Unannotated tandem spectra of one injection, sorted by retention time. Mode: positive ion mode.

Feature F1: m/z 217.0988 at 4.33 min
```text
131.004:0.70
174.988:1.00
177.006:0.70
179.989:0.57
184.862:0.56
201.943:0.57
```

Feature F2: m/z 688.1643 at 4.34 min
```text
135.004:0.32
204.787:0.36
212.136:0.39
221.099:0.43
221.140:1.00
243.145:0.57
309.194:0.36
353.974:0.36
391.315:0.37
394.182:0.46
459.172:0.38
506.719:0.37
534.056:0.39
535.294:0.35
540.560:0.51
544.547:0.56
547.369:0.39
572.006:0.32
573.678:0.40
591.924:0.36
595.007:0.54
602.951:0.39
611.932:0.32
615.595:0.34
669.218:0.35
685.929:0.56
686.163:0.54
686.652:0.55
```

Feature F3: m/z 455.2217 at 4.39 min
```text
136.904:0.44
174.071:1.00
177.825:0.17
184.943:0.36
190.100:0.48
192.080:0.21
250.794:0.46
254.133:0.33
257.092:0.23
291.968:0.30
292.958:0.26
307.083:0.37
323.226:0.26
323.258:0.19
325.098:0.33
326.967:0.46
356.220:0.19
360.092:0.20
371.345:0.08
395.159:0.31
395.202:0.25
413.242:0.23
419.223:0.38
431.917:0.47
453.240:0.56
455.224:0.92
```

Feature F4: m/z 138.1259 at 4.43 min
```text
107.069:0.45
119.016:0.72
121.039:1.00
121.088:0.44
121.105:0.37
122.090:0.43
136.112:0.52
138.127:0.55
```

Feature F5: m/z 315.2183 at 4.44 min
```text
158.814:0.74
188.930:0.70
214.922:0.74
216.000:0.60
220.924:0.23
255.226:0.59
275.005:1.00
275.213:0.79
277.300:0.45
279.126:0.70
297.160:0.81
305.673:0.60
313.214:0.66
```

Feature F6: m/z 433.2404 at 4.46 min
```text
79.940:0.05
181.062:0.38
227.126:1.00
245.141:0.27
249.102:0.26
250.974:0.31
261.084:0.28
274.019:0.50
276.999:0.30
277.224:0.21
284.891:0.29
307.209:0.23
343.878:0.10
347.226:0.19
360.840:0.08
375.950:0.23
387.224:0.35
398.202:0.27
415.203:0.31
415.233:0.32
415.998:0.29
416.230:0.44
417.900:0.20
431.245:0.32
```

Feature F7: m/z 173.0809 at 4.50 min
```text
103.023:0.29
130.009:0.12
132.010:0.32
140.951:0.18
152.862:0.31
154.085:0.28
157.086:0.09
171.146:0.23
173.077:1.00
```

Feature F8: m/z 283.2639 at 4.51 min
```text
123.097:0.25
158.962:0.51
189.132:0.58
209.003:0.40
221.034:0.38
222.011:0.65
222.207:1.00
223.089:0.31
224.941:0.54
227.777:0.34
228.125:0.86
229.212:0.54
230.222:0.28
231.117:0.40
239.056:0.68
239.928:0.69
241.020:0.71
241.141:0.72
241.221:0.48
254.257:0.80
263.120:0.49
264.235:0.68
265.248:0.74
281.178:0.72
```

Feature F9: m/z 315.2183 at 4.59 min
```text
156.132:0.87
161.175:0.21
176.091:0.92
178.085:0.98
195.079:0.89
208.946:0.89
211.936:0.70
231.081:0.45
240.073:0.32
254.029:0.77
270.116:0.51
288.145:1.00
313.217:0.40
313.672:0.70
```

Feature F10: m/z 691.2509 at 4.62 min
```text
135.004:0.49
354.146:0.48
358.225:0.84
379.466:0.59
393.207:0.46
427.927:0.49
430.236:0.49
456.281:0.78
474.779:0.70
482.879:0.49
498.972:0.55
506.245:0.52
514.062:0.67
540.010:0.54
576.618:0.50
588.342:0.66
604.154:0.50
633.044:0.55
647.486:0.55
648.170:0.87
654.880:0.49
660.929:0.65
668.703:0.50
674.614:0.49
674.898:0.48
687.238:1.00
689.583:0.76
691.245:0.57
```

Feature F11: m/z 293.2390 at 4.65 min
```text
103.023:0.27
147.115:0.22
160.133:1.00
161.125:0.29
163.183:0.07
204.061:0.05
226.931:0.17
235.049:0.24
240.024:0.29
273.219:0.41
291.217:0.23
```

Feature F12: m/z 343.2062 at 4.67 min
```text
106.036:1.00
135.004:0.94
160.028:0.66
183.000:0.77
203.067:0.92
211.992:0.83
218.120:0.74
226.218:0.68
252.196:0.23
264.051:0.64
276.976:0.92
285.059:0.68
323.224:0.70
331.231:0.15
```

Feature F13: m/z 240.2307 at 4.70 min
```text
126.869:0.11
133.089:0.20
222.278:0.03
231.041:0.13
240.234:1.00
```

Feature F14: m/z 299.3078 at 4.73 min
```text
193.050:0.37
240.235:1.00
257.249:0.48
258.252:0.43
263.249:0.46
268.953:0.40
271.026:0.54
279.256:0.17
281.238:0.35
297.167:0.57
```

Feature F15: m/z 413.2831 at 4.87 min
```text
157.942:0.75
158.917:0.65
182.787:0.11
219.097:0.81
225.153:0.65
262.933:0.70
265.981:0.95
299.990:0.70
301.132:0.56
317.312:0.65
323.324:0.21
325.062:1.00
335.890:0.47
341.251:0.79
345.211:0.74
353.016:0.53
371.165:0.65
371.207:0.84
374.943:0.58
384.854:0.11
395.265:0.68
399.124:0.63
411.341:0.68
411.375:0.98
```

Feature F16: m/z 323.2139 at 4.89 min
```text
123.086:0.05
133.098:0.51
145.049:0.24
149.130:0.59
177.923:0.11
188.137:0.42
189.124:0.39
193.127:0.37
195.171:0.46
227.068:0.32
262.952:0.38
285.277:1.00
304.033:0.52
```

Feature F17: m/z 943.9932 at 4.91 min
```text
149.099:0.25
167.065:0.25
288.290:0.20
441.917:0.25
447.873:0.24
500.151:0.27
550.615:0.43
614.943:0.24
629.943:0.22
672.072:0.27
673.254:0.33
766.928:0.21
776.038:0.26
776.914:0.21
804.225:0.20
826.850:0.21
840.491:0.22
846.571:0.23
858.798:0.27
869.293:0.41
882.912:0.30
883.876:0.21
897.602:0.35
899.201:0.38
901.691:0.22
920.812:0.21
940.190:0.35
943.994:1.00
```

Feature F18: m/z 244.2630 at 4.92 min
```text
112.960:0.09
116.952:0.14
160.966:0.20
161.982:0.18
171.967:0.16
183.129:0.22
183.957:0.16
202.948:0.19
208.138:0.15
222.913:0.15
226.110:0.24
226.745:0.05
234.856:0.04
244.265:1.00
```

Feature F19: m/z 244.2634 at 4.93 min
```text
107.965:0.18
128.953:0.16
129.163:0.21
130.997:0.17
134.999:0.14
135.127:0.19
144.994:0.22
171.117:0.04
174.087:0.22
182.118:0.14
191.083:0.18
205.194:0.16
212.145:0.20
225.130:0.19
227.123:0.23
227.246:0.15
242.202:0.19
244.265:1.00
```

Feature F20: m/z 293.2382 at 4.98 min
```text
96.131:0.09
112.077:0.11
125.099:0.08
140.108:0.14
142.123:0.09
144.991:0.12
160.132:1.00
160.161:0.07
161.136:0.15
164.918:0.08
177.159:0.10
185.122:0.03
212.980:0.13
220.052:0.19
230.156:0.12
235.051:0.10
252.768:0.09
256.158:0.05
257.194:0.13
259.078:0.11
273.220:0.11
275.229:0.08
288.827:0.10
291.220:0.09
293.242:0.48
```

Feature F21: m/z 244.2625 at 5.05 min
```text
87.966:0.13
130.133:0.09
190.987:0.15
227.948:0.08
242.174:0.16
244.266:1.00
```

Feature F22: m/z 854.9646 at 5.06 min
```text
97.040:0.12
347.971:0.46
351.126:0.58
360.923:0.71
437.198:0.40
474.128:0.44
533.302:0.92
567.782:0.71
610.874:0.58
617.028:1.00
638.070:0.83
649.675:0.71
670.943:0.62
676.889:1.00
685.308:0.48
692.077:0.60
713.889:0.65
731.900:0.75
764.956:0.83
793.207:0.67
796.422:0.44
796.899:0.56
803.345:0.83
808.045:0.69
815.416:0.65
846.930:0.17
851.506:0.35
852.924:0.77
```

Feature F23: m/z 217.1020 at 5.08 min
```text
130.999:0.64
172.001:1.00
193.193:0.72
```

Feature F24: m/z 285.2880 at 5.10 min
```text
101.057:0.76
107.086:1.00
110.055:0.20
135.942:0.74
158.206:0.59
161.977:0.48
223.050:0.69
228.983:0.89
229.010:0.67
230.975:0.61
241.221:0.70
247.248:0.83
264.131:0.80
273.927:0.96
278.066:0.59
```

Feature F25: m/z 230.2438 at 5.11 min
```text
96.944:0.29
141.954:0.09
142.952:0.28
145.954:0.19
149.982:0.26
157.066:0.17
169.082:0.19
169.976:0.32
179.141:0.19
191.036:0.23
191.981:0.23
192.972:0.24
228.122:0.26
228.161:0.16
228.267:1.00
```

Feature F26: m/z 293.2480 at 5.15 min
```text
142.128:0.25
153.049:0.25
160.138:0.33
160.176:0.12
161.830:0.04
224.175:0.06
226.029:0.28
251.760:0.15
273.216:0.07
293.246:1.00
```

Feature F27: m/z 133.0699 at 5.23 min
```text
86.113:0.41
116.107:1.00
117.042:0.39
117.996:0.19
```

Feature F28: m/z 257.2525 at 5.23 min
```text
105.042:0.30
132.017:0.46
198.028:0.18
201.092:0.35
212.180:0.32
217.016:0.28
231.005:0.36
255.149:0.42
257.249:1.00
```

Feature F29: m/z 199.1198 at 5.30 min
```text
100.955:0.19
102.088:0.48
132.079:0.36
140.021:0.39
159.020:0.31
166.985:0.54
182.965:0.51
199.122:1.00
```

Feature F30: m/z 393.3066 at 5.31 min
```text
126.052:0.08
149.026:0.09
195.794:0.08
206.153:0.11
244.294:0.10
247.255:0.09
268.270:0.06
269.276:0.10
283.147:0.06
290.245:0.12
298.180:0.03
311.160:0.08
312.179:0.10
316.016:0.03
324.969:0.09
330.029:0.08
331.216:0.07
331.890:0.06
335.299:0.08
352.986:0.05
393.308:1.00
```

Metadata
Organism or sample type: Homo sapiens
MS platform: maXis
This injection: clinical group: healthy; method: electrospray ionization (positive), C18 reverse phase, maXis Impact; extract: ethanol-water (1:1); material: skin swab
Study: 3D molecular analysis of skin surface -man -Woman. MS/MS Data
